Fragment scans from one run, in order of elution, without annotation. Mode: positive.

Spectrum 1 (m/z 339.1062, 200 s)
mz <- c(309.0889, 274.9855, 256.9729, 220.0532, 214.9649, 210.0542, 198.9632, 154.9336, 98.9792)
intensity <- c(2, 4, 100, 2, 5, 7, 4, 2, 30)

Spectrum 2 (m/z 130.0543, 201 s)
mz <- c(128.0591, 103.0568, 100.9674, 96.0041, 93.9864, 92.9552, 89.0408, 86.9119, 86.0142, 84.0444, 83.8963, 81.8761, 77.0435, 74.9534, 73.9554, 73.0950, 72.0808, 71.0501, 70.0644, 68.0012, 61.0628, 58.9746, 56.0472, 55.9315, 55.0062, 54.0370, 53.0386, 50.9170, 49.9579, 48.0387, 45.9482, 45.0099, 44.0142, 43.0582, 42.9319, 41.9277)
intensity <- c(25, 50, 21, 21, 21, 21, 21, 21, 21, 21, 21, 21, 100, 21, 21, 21, 21, 25, 75, 21, 21, 21, 21, 25, 21, 21, 21, 21, 21, 50, 21, 21, 21, 21, 21, 21)

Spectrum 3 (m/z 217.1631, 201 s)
mz <- c(203.9798, 200.1224, 177.8391, 173.0865, 156.0602, 155.0734, 154.0460, 153.8159, 152.8709, 151.1710, 150.0190, 149.8916, 145.0856, 143.0361, 142.0864, 138.0431, 136.0721, 134.9286, 134.0761, 132.8957, 130.8542, 127.0845, 111.0529, 101.0606, 98.9777, 86.0598, 83.0489, 82.0351, 74.9315, 72.0820, 57.0586, 56.0503, 55.0563, 46.0664, 45.0344, 43.0204)
intensity <- c(2, 2, 2, 4, 2, 2, 2, 2, 2, 2, 2, 2, 2, 2, 2, 2, 2, 2, 2, 2, 2, 2, 2, 2, 41, 2, 2, 4, 7, 100, 4, 4, 18, 4, 4, 2)

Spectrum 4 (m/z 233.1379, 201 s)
mz <- c(191.0602, 190.1619, 187.1275, 170.1024, 169.0866, 166.1011, 164.8897, 162.9985, 162.0883, 161.0754, 160.1190, 159.8026, 159.1548, 158.2042, 157.9162, 154.9334, 151.0916, 149.9605, 143.0815, 121.0720, 120.0952, 119.0793, 118.0739, 109.1330, 107.0538, 103.0596, 98.9749, 96.0564, 91.0531, 85.0835, 83.0489, 77.0398, 72.0820, 57.0703, 56.0503, 53.9296)
intensity <- c(3, 3, 100, 16, 3, 3, 3, 3, 3, 3, 6, 3, 3, 3, 3, 3, 3, 3, 3, 3, 3, 3, 3, 3, 6, 3, 10, 3, 3, 3, 3, 3, 13, 3, 3, 3)

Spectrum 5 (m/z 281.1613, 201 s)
mz <- c(263.1939, 260.9779, 254.9580, 253.2621, 222.1405, 218.9390, 216.9887, 204.9766, 203.8093, 201.0559, 200.8626, 198.9848, 196.8969, 196.1482, 194.9219, 192.9609, 191.7933, 190.8097, 187.1314, 183.1654, 180.9657, 160.0621, 156.0690, 152.0726, 151.0277, 150.0310, 149.0274, 144.0228, 136.0803, 121.9970, 119.0517, 118.0479, 98.9777, 91.0612, 85.0342, 82.0338)
intensity <- c(14, 7, 14, 7, 7, 7, 7, 6, 6, 6, 6, 21, 6, 6, 7, 6, 6, 6, 14, 6, 6, 7, 7, 14, 21, 14, 7, 7, 100, 7, 7, 7, 14, 14, 7, 7)

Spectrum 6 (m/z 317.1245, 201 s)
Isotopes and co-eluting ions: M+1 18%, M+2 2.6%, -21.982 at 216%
mz <- c(317.1232, 300.1335, 299.1240, 274.9502, 272.9893, 269.1068, 257.1326, 256.9726, 234.9248, 225.0911, 224.1685, 223.9960, 222.2013, 221.9898, 220.9587, 219.8424, 218.0125, 217.0322, 215.9548, 214.9502, 213.9397, 212.9029, 190.9184, 188.0765, 172.9072, 170.0456, 168.8656, 152.0380, 151.0501, 147.0865, 142.0663, 140.0350, 136.0770, 119.0962, 98.9777, 85.0640)
intensity <- c(19, 4, 8, 4, 4, 8, 8, 19, 8, 3, 3, 3, 3, 3, 4, 3, 4, 3, 4, 4, 8, 3, 4, 8, 4, 100, 4, 4, 4, 26, 4, 4, 8, 4, 19, 4)

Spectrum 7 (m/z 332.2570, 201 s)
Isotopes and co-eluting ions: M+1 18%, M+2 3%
mz <- c(332.2581, 317.1107, 273.1844, 195.0927, 189.0356, 187.8106, 176.8808, 173.1346, 171.1543, 170.0602, 159.0290, 155.1959, 154.1367, 153.1403, 151.8093, 145.0568, 144.1071, 137.1035, 135.1229, 124.1407, 111.0751, 109.1066, 107.0902, 103.0439, 98.9735, 97.0133, 93.0677, 88.0226, 86.0963, 85.0303, 83.0809, 71.0501, 69.0786, 67.0530, 60.0828, 47.0156)
intensity <- c(10, 3, 3, 1, 1, 1, 1, 1, 3, 1, 5, 1, 1, 1, 1, 4, 4, 1, 4, 1, 1, 4, 1, 4, 3, 1, 1, 1, 3, 100, 3, 1, 1, 1, 12, 1)

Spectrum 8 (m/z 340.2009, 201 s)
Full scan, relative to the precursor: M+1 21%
mz <- c(332.2632, 277.1194, 257.9784, 256.9726, 253.1257, 240.9927, 236.9453, 214.9605, 207.1190, 172.0877, 166.0884, 161.1111, 159.9590, 159.0325, 154.9352, 153.1230, 149.0652, 145.0483, 144.0852, 137.0295, 136.0360, 131.0568, 130.0516, 121.0488, 120.0844, 107.0480, 103.0596, 102.0577, 99.9799, 98.9777, 93.0717, 91.0531, 87.0456, 85.0303, 60.0447, 46.0673)
intensity <- c(4, 4, 16, 14, 4, 4, 4, 4, 4, 2, 39, 2, 2, 2, 2, 2, 4, 2, 2, 2, 2, 2, 6, 4, 100, 2, 2, 7, 2, 6, 4, 2, 2, 6, 6, 17)

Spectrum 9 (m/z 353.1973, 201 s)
mz <- c(343.1460, 291.1639, 285.9073, 269.0699, 267.3254, 266.7834, 266.0150, 265.1126, 264.3283, 262.9706, 261.9574, 257.9784, 256.9816, 240.9839, 240.8204, 240.1513, 239.8987, 236.8328, 234.9679, 234.0382, 231.0421, 230.1458, 217.0963, 166.0920, 162.1366, 161.0558, 151.8076, 136.0721, 130.0564, 120.0828, 102.0562, 59.0632, 57.9763, 50.0652, 46.0683, 42.0342)
intensity <- c(7, 7, 7, 6, 6, 6, 6, 7, 6, 6, 6, 13, 7, 6, 6, 6, 6, 6, 7, 6, 6, 7, 7, 20, 13, 7, 7, 7, 7, 20, 7, 100, 6, 7, 6, 7)

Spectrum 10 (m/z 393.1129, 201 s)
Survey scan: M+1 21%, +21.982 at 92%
mz <- c(376.2794, 363.0452, 358.3077, 338.3416, 314.8124, 311.0757, 310.8849, 303.0868, 287.7090, 285.0691, 284.0260, 282.3232, 263.7095, 263.0572, 262.0461, 259.2146, 259.0901, 258.2922, 258.1093, 256.9681, 254.8952, 251.8573, 244.0348, 241.0734, 218.0457, 207.1675, 204.0461, 200.0488, 193.0390, 191.1515, 169.8514, 158.9351, 136.0491, 126.0442, 88.1043, 59.0653)
intensity <- c(25, 25, 25, 25, 25, 25, 25, 75, 21, 25, 25, 21, 21, 25, 21, 21, 75, 21, 21, 25, 25, 21, 25, 25, 25, 25, 100, 75, 25, 25, 25, 25, 25, 25, 25, 50)

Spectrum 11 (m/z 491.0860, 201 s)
mz <- c(486.9280, 449.2596, 412.8905, 412.2368, 409.0244, 401.0484, 397.3700, 390.8443, 382.2238, 381.0652, 373.2920, 373.1128, 371.0390, 370.2030, 369.9759, 369.3139, 366.2065, 364.9919, 364.8657, 363.0211, 360.0070, 355.2471, 354.0587, 351.7091, 346.1673, 342.9066, 329.6605, 322.3324, 303.0697, 289.1267, 259.0856, 256.2950, 204.0300, 200.0429, 194.8356, 116.0228)
intensity <- c(14, 14, 28, 14, 14, 100, 14, 14, 14, 14, 12, 12, 12, 12, 12, 14, 12, 12, 12, 12, 12, 12, 12, 14, 14, 14, 14, 14, 14, 14, 14, 14, 14, 28, 14, 14)

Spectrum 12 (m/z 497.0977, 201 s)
mz <- c(492.8755, 485.4282, 470.0453, 467.1735, 467.0702, 452.8682, 424.7136, 419.2630, 414.9835, 411.7747, 407.0713, 401.0710, 387.1689, 379.0323, 372.8441, 370.8766, 363.0158, 359.3806, 354.9213, 340.9938, 338.9855, 334.1051, 333.8662, 332.4118, 330.9503, 328.2611, 288.8926, 282.1108, 274.9828, 256.9771, 184.9729, 184.0757, 180.0801, 129.0502, 105.1128, 104.1080)
intensity <- c(12, 12, 12, 12, 12, 12, 12, 12, 24, 12, 37, 12, 10, 10, 12, 12, 12, 12, 12, 12, 61, 10, 10, 10, 10, 10, 12, 12, 12, 100, 12, 12, 12, 12, 12, 12)

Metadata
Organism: Homo sapiens
Mass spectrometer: ABI Sciex 6600 TripleTOF
Strain: MCF-7
Material: breast cancer cells
Genotype: YEATS6 knockdown
Sample: chromatography: Reversed phase; ACQUITY UPLC BEH Amide (100 x 2.1mm,1.7um); sample source: MCF-7 cell
Data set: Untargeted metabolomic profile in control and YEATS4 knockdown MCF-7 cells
